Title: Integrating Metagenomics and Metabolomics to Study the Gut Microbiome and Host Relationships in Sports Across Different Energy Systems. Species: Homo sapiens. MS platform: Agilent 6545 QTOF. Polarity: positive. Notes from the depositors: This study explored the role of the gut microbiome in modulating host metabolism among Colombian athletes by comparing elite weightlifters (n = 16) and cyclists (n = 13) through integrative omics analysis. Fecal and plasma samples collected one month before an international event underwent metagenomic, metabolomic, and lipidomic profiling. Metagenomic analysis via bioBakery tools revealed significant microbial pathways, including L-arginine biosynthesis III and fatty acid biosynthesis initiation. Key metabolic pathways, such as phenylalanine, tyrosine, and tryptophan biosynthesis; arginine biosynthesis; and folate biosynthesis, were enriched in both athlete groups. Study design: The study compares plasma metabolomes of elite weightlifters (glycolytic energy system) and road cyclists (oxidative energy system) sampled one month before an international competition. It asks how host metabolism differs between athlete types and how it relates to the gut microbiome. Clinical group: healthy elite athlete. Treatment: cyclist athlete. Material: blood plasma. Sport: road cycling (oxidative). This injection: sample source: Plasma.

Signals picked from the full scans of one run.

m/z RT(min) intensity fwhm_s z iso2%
802.571 15.51 2.8e3 20 - -
791.611 15.51 1.9e3 14 - -
831.629 15.51 1.8e3 11 - -
748.583 15.51 1.6e3 13 - -
840.647 15.51 1.5e3 7 - -
343.287 15.51 1.5e3 16 - -
756.667 15.51 1.3e3 10 - -
538.424 15.53 7.6e3 9 1 -
391.343 15.53 7.0e3 6 - -
347.317 15.53 6.3e3 5 - -
773.651 15.53 3.0e3 18 - -
734.616 15.53 2.9e3 8 - -
910.501 15.53 2.4e3 31 - -
863.508 15.53 1.2e3 22 - -
719.598 15.54 2.1e3 9 - -
888.517 15.54 1.9e3 14 - -
298.380 15.54 1.6e3 12 - -
905.422 15.54 1.3e3 21 - -
468.420 15.56 6.1e3 6 1 -
730.571 15.56 3.5e3 9 - -
791.626 15.56 2.1e3 54 - -
888.488 15.56 2.0e3 24 - -
773.043 15.56 1.5e3 29 - -
431.387 15.57 2.7e3 35 - -
95.086 15.57 2.2e3 5 - -
133.102 15.57 1.7e3 4 - -
864.509 15.57 1.6e3 17 - -
117.091 15.57 1.5e3 14 - -
802.583 15.57 1.3e3 12 - -
503.409 15.57 1.3e3 28 - -
476.320 15.59 2.7e3 11 - -
905.478 15.59 1.9e3 29 - -
561.412 15.59 1.7e3 10 - -
608.466 15.59 1.7e3 15 - -
512.416 15.59 1.4e3 4 - -
556.443 15.59 1.3e3 13 - -
554.176 15.61 6.4e3 8 - -
281.051 15.61 6.1e3 5 - -
555.177 15.61 4.2e3 8 - -
833.653 15.61 2.4e3 14 - -
562.423 15.61 2.2e3 6 - -
850.668 15.61 1.4e3 18 - -
309.280 15.61 1.4e3 8 - -
503.379 15.61 1.3e3 9 - -
767.536 15.62 3.2e3 14 - -
800.550 15.62 1.8e3 9 - -
519.404 15.62 1.6e3 26 - -
735.621 15.62 1.6e3 7 - -
503.108 15.62 1.5e3 10 - -
716.518 15.62 1.5e3 11 - -
628.512 15.62 1.3e3 12 - -
821.589 15.64 3.3e3 11 - -
84.946 15.64 1.7e3 16 - -
716.559 15.66 2.9e3 59 - -
336.327 15.67 4.7e3 6 - -
85.102 15.67 1.7e3 10 - -
813.542 15.67 1.7e3 11 - -
256.300 15.67 1.3e3 5 - -
430.384 15.69 5.9e3 35 - -
456.312 15.69 5.4e3 3 - -
743.540 15.69 3.6e3 12 - -
773.651 15.69 3.4e3 13 - -
535.475 15.69 1.5e3 6 - -
619.492 15.71 4.0e3 18 1 -
184.111 15.71 2.5e3 71 - -
402.359 15.71 1.8e3 10 - -
587.456 15.71 1.7e3 23 - -
800.039 15.71 1.7e3 20 - -
776.609 15.71 1.7e3 17 - -
900.498 15.71 1.6e3 7 - -
564.440 15.72 6.9e3 11 1 -
797.608 15.72 6.5e3 9 - -
888.500 15.72 1.7e3 20 - -
195.122 15.72 1.6e3 8 - -
512.416 15.72 1.3e3 6 - -
823.639 15.74 2.6e3 30 - -
800.619 15.74 2.0e3 8 - -
253.253 15.74 1.8e3 8 - -
725.658 15.74 1.4e3 7 - -
800.579 15.74 1.3e3 13 - -
741.560 15.76 2.3e3 8 - -
820.585 15.77 5.2e3 15 - -
771.638 15.77 3.0e3 6 - -
899.488 15.77 2.0e3 15 - -
887.516 15.77 1.3e3 12 - -
742.538 15.79 7.1e3 49 - -
799.668 15.79 4.5e3 147 - -
748.617 15.79 1.7e3 11 - -
722.557 15.79 1.6e3 14 - -
263.237 15.81 2.2e3 19 - -
960.422 15.81 1.4e3 10 - -
882.534 15.81 1.3e3 6 - -
433.368 15.82 7.2e3 5 - -
184.088 15.82 4.9e3 6 - -
491.372 15.82 4.7e3 5 - -
862.500 15.82 4.0e3 50 - -
59.050 15.82 3.2e3 62 - -
515.337 15.82 2.9e3 5 - -
846.637 15.82 2.0e3 31 - -
838.236 15.82 1.9e3 27 - -
864.508 15.82 1.7e3 27 - -
841.455 15.82 1.5e3 8 - -
837.672 15.84 1.4e3 10 - -
770.681 15.84 1.3e3 14 - -
730.591 15.86 3.5e3 50 - -
720.556 15.86 3.4e3 77 - -
83.086 15.86 3.3e3 11 - -
774.654 15.86 2.2e3 18 - -
562.418 15.86 1.9e3 7 - -
77.039 15.86 1.6e3 13 - -
854.623 15.86 1.3e3 8 - -
226.217 15.87 8.7e3 9 - -
156.139 15.87 8.1e3 8 - -
408.336 15.87 7.8e3 8 - -
423.308 15.87 7.8e3 8 - -
429.406 15.87 6.9e3 4 - -
69.070 15.87 6.4e3 9 - -
767.687 15.87 6.1e3 4 - -
109.101 15.87 5.9e3 16 - -
790.673 15.87 5.7e3 8 - -
100.076 15.87 5.7e3 8 - -
111.117 15.87 4.7e3 10 - -
360.363 15.87 4.4e3 17 - -
503.410 15.87 4.4e3 8 - -
123.117 15.87 4.3e3 11 - -
149.133 15.87 3.6e3 10 - -
743.540 15.87 3.3e3 9 - -
265.253 15.87 1.8e3 8 - -
209.190 15.87 1.5e3 6 - -
757.684 15.87 1.5e3 15 - -
121.101 15.89 4.3e3 10 - -
866.502 15.89 2.1e3 24 - -
778.578 15.89 2.1e3 33 - -
769.681 15.89 2.0e3 7 - -
899.496 15.89 1.9e3 50 - -
741.570 15.89 1.7e3 6 - -
391.357 15.89 1.6e3 6 - -
313.168 15.90 8.5e3 4 - -
857.588 15.90 8.0e3 8 - -
354.194 15.90 6.4e3 5 - -
395.221 15.90 6.1e3 4 - -
561.413 15.90 4.9e3 8 - -
816.624 15.90 2.9e3 32 1 -
813.732 15.90 2.0e3 10 - -
922.469 15.90 1.9e3 7 - -
844.583 15.90 1.8e3 12 - -
203.144 15.90 1.8e3 6 - -
767.628 15.90 1.8e3 9 - -
402.359 15.90 1.7e3 12 - -
849.555 15.92 4.0e3 16 - -
57.070 15.92 3.9e3 14 - -
764.593 15.92 2.5e3 33 - -
859.601 15.92 2.1e3 84 - -
559.473 15.92 1.8e3 10 - -
861.620 15.92 1.7e3 62 - -
181.159 15.92 1.7e3 5 - -
831.630 15.92 1.6e3 7 - -
816.703 15.92 1.6e3 15 - -
561.487 15.92 1.5e3 12 - -
829.681 15.92 1.3e3 8 - -
268.264 15.94 8.9e3 8 - -
198.186 15.94 8.6e3 9 - -
170.155 15.94 8.6e3 4 - -
142.123 15.94 8.6e3 9 - -
240.233 15.94 8.5e3 9 1 -
282.280 15.94 8.5e3 8 - -
212.201 15.94 8.4e3 9 - -
114.091 15.94 8.4e3 9 - -
254.248 15.94 8.0e3 9 - -
97.101 15.94 6.5e3 4 - -
296.296 15.94 6.3e3 8 - -
767.688 15.94 6.3e3 4 1 -
135.117 15.94 5.4e3 10 - -
95.086 15.94 4.0e3 11 - -
55.055 15.94 3.6e3 7 - -
565.405 15.94 3.4e3 8 - -
111.080 15.94 3.3e3 8 - -
139.112 15.94 3.3e3 12 - -
424.305 15.94 3.1e3 7 - -
163.148 15.94 2.9e3 16 - -
107.086 15.94 2.7e3 62 - -
97.065 15.94 2.6e3 9 - -
824.614 15.94 2.0e3 46 - -
822.484 15.95 1.8e3 9 - -
524.371 15.95 1.4e3 8 - -
845.626 15.95 1.3e3 8 - -
675.510 15.97 1.8e3 59 - -
960.421 15.97 1.7e3 18 - -
876.677 15.97 1.6e3 4 - -
830.692 15.97 1.4e3 8 - -
281.248 15.99 6.2e3 5 - -
822.626 15.99 4.6e3 7 - -
341.270 15.99 3.7e3 6 - -
861.504 15.99 3.5e3 58 - -
591.461 15.99 2.2e3 8 - -
458.348 15.99 2.1e3 54 - -
474.314 16.00 8.9e3 4 - -
563.430 16.00 7.0e3 4 - -
557.458 16.00 3.2e3 4 - -
736.577 16.00 2.5e3 115 - -
478.331 16.00 2.1e3 7 - -
672.535 16.00 1.3e3 12 - -
612.558 16.02 5.5e3 4 - -
863.500 16.02 2.0e3 36 - -
788.032 16.04 3.2e3 24 - -
410.348 16.04 1.6e3 17 - -
700.525 16.05 5.2e3 7 - -
747.608 16.05 4.9e3 176 1 -
614.600 16.05 4.7e3 6 - -
615.604 16.05 3.3e3 4 - -
118.086 16.05 2.1e3 9 - -
732.663 16.05 1.6e3 7 - -
755.609 16.05 1.4e3 11 - -
582.547 16.07 4.0e3 4 - -
579.498 16.07 2.2e3 9 - -
848.618 16.07 1.9e3 13 - -
597.510 16.07 1.9e3 7 - -
850.667 16.07 1.8e3 62 - -
751.575 16.07 1.5e3 9 - -
697.525 16.07 1.4e3 13 - -
879.486 16.07 1.4e3 8 - -
469.390 16.09 7.2e3 4 - -
284.295 16.09 6.1e3 6 - -
577.483 16.09 4.6e3 7 1 -
740.557 16.09 3.0e3 27 - -
791.627 16.09 2.5e3 31 - -
491.372 16.09 2.4e3 5 - -
638.572 16.09 2.4e3 7 - -
772.703 16.09 2.2e3 17 - -
117.091 16.09 2.0e3 11 - -
584.476 16.09 1.4e3 17 - -
844.623 16.10 2.6e3 44 - -
283.264 16.10 2.2e3 21 - -
831.623 16.10 1.9e3 13 - -
707.593 16.10 1.3e3 6 - -
752.522 16.12 8.9e3 34 1 -
797.623 16.12 8.5e3 102 - -
339.183 16.12 6.8e3 5 - -
848.550 16.12 6.6e3 46 - -
814.572 16.12 5.7e3 25 1 -
773.626 16.12 5.4e3 31 1 -
656.496 16.12 5.0e3 6 - -
858.598 16.12 4.1e3 63 - -
822.599 16.12 4.1e3 9 1 -
370.250 16.12 4.0e3 4 - -
447.347 16.12 3.6e3 8 - -
860.616 16.12 3.0e3 59 - -
842.606 16.12 2.8e3 21 - -
848.648 16.12 2.3e3 101 - -
678.562 16.12 2.1e3 16 - -
149.046 16.12 2.1e3 16 - -
593.478 16.12 2.0e3 4 - -
878.483 16.12 1.7e3 52 - -
873.557 16.12 1.7e3 9 1 -
721.553 16.12 1.6e3 8 1 -
503.378 16.12 1.4e3 18 - -
766.535 16.14 8.8e3 53 1 -
753.583 16.14 3.7e3 26 - -
815.694 16.14 3.0e3 195 - -
850.562 16.14 2.7e3 61 - -
149.035 16.14 2.4e3 20 - -
533.458 16.14 1.9e3 6 - -
825.657 16.14 1.6e3 30 - -
840.516 16.14 1.5e3 10 - -
825.615 16.14 1.5e3 50 - -
185.117 16.14 1.5e3 7 - -
615.459 16.14 1.4e3 8 - -
667.479 16.15 2.9e3 4 - -
816.640 16.15 2.6e3 36 - -
840.638 16.15 2.0e3 30 - -
800.640 16.15 1.9e3 9 - -
771.514 16.15 1.7e3 9 - -
860.550 16.15 1.3e3 7 - -
800.671 16.17 3.1e3 143 - -
731.661 16.17 3.1e3 13 - -
561.489 16.17 2.4e3 16 - -
864.502 16.17 1.7e3 20 - -
875.649 16.17 1.6e3 16 - -
631.482 16.17 1.6e3 7 - -
876.680 16.17 1.4e3 5 - -
135.044 16.17 1.3e3 5 - -
612.470 16.19 6.4e3 4 - -
478.330 16.19 2.1e3 13 - -
865.523 16.19 1.9e3 60 - -
845.625 16.19 1.5e3 9 - -
645.467 16.20 6.8e3 5 2 -
666.642 16.20 4.0e3 22 1 -
787.534 16.20 3.2e3 9 - -
741.559 16.20 1.6e3 13 - -
775.638 16.20 1.4e3 19 - -
880.580 16.20 1.3e3 6 - -
298.365 16.22 3.1e3 6 - -
818.566 16.22 2.7e3 7 - -
753.555 16.22 2.4e3 16 - -
722.538 16.22 1.7e3 16 - -
563.429 16.23 4.4e3 5 - -
804.600 16.23 3.0e3 13 - -
84.946 16.23 2.3e3 5 - -
850.609 16.23 2.0e3 22 - -
716.521 16.23 1.6e3 17 - -
816.699 16.23 1.5e3 16 - -
587.457 16.23 1.5e3 14 - -
540.447 16.23 1.4e3 7 - -
568.444 16.25 7.1e3 4 1 -
281.248 16.25 6.2e3 5 - -
800.612 16.25 3.7e3 61 - -
677.560 16.25 3.0e3 28 - -
626.571 16.25 2.6e3 6 - -
564.439 16.25 2.3e3 13 - -
750.600 16.25 1.7e3 7 - -
770.508 16.25 1.5e3 10 - -
870.540 16.25 1.4e3 9 - -
381.301 16.27 8.2e3 5 1 -
159.065 16.27 7.0e3 4 - -
590.454 16.27 5.7e3 14 1 -
441.321 16.27 3.1e3 6 - -
768.493 16.27 2.1e3 16 - -
85.101 16.27 2.1e3 12 - -
519.404 16.27 2.0e3 4 - -
837.279 16.27 1.4e3 7 - -
495.406 16.28 4.5e3 6 - -
773.651 16.28 3.7e3 10 1 -
920.469 16.28 2.0e3 90 - -
388.358 16.28 1.7e3 5 - -
898.609 16.28 1.5e3 14 - -
419.352 16.28 1.3e3 5 - -
524.417 16.30 7.2e3 5 - -
728.579 16.30 4.9e3 50 - -
309.280 16.30 4.4e3 7 - -
116.972 16.30 2.3e3 28 - -
441.299 16.30 2.2e3 36 - -
778.570 16.30 1.8e3 17 - -
719.538 16.30 1.7e3 40 - -
139.112 16.30 1.4e3 11 - -
118.086 16.30 1.4e3 8 - -
850.638 16.30 1.3e3 11 - -
391.343 16.32 2.7e3 16 - -
593.478 16.32 2.5e3 10 - -
591.460 16.32 2.4e3 22 - -
552.196 16.32 1.8e3 8 - -
628.377 16.32 1.7e3 7 - -
814.687 16.33 5.3e3 147 - -
642.633 16.33 5.1e3 6 1 -
177.112 16.33 2.2e3 35 - -
854.287 16.33 1.8e3 15 - -
743.631 16.33 1.7e3 9 - -
860.547 16.33 1.4e3 6 - -
579.456 16.35 3.7e3 6 - -
782.062 16.35 2.4e3 17 - -
631.483 16.35 1.5e3 18 - -
756.588 16.37 5.4e3 11 - -
914.678 16.37 1.7e3 9 - -
480.391 16.38 7.5e3 5 - -
1096.794 16.38 3.6e3 5 - -
548.901 16.38 3.5e3 5 - -
80.940 16.38 2.0e3 16 - -
619.492 16.38 1.9e3 5 - -
408.369 16.38 1.7e3 8 - -
127.148 16.38 1.6e3 32 - -
921.471 16.38 1.6e3 15 - -
543.429 16.38 1.6e3 23 - -
557.459 16.40 3.1e3 10 - -
121.072 16.40 2.0e3 63 - -
616.463 16.42 1.8e3 25 - -
828.684 16.42 1.5e3 12 - -
868.632 16.42 1.4e3 10 3 -
825.656 16.42 1.3e3 7 - -
838.631 16.43 5.6e3 185 - -
526.888 16.43 4.7e3 4 2 -
851.254 16.43 3.6e3 14 1 57
1052.769 16.43 3.6e3 5 1 -
372.295 16.43 2.9e3 11 - -
933.512 16.43 1.4e3 7 - -
436.364 16.45 7.3e3 5 - -
750.545 16.45 7.0e3 122 - -
107.086 16.45 1.8e3 10 - -
419.338 16.45 1.8e3 7 - -
847.541 16.45 1.5e3 13 - -
850.252 16.47 3.7e3 11 - -
800.576 16.47 2.1e3 8 - -
1008.742 16.48 3.8e3 6 - -
756.636 16.48 1.6e3 15 - -
521.422 16.50 3.0e3 10 - -
523.436 16.50 2.4e3 10 - -
870.652 16.50 2.2e3 26 - -
826.571 16.50 1.8e3 11 - -
798.680 16.50 1.7e3 14 2 -
812.754 16.50 1.6e3 9 - -
748.579 16.52 3.2e3 62 - -
992.746 16.52 2.6e3 17 1 -
519.405 16.52 2.5e3 7 - -
441.321 16.52 1.8e3 11 - -
304.333 16.52 1.8e3 58 - -
749.561 16.52 1.7e3 18 - -
339.380 16.52 1.3e3 7 - -
801.581 16.52 1.3e3 5 - -
798.599 16.53 6.9e3 110 - -
267.269 16.53 6.4e3 4 - -
577.484 16.53 5.8e3 8 1 -
491.375 16.53 4.9e3 5 2 -
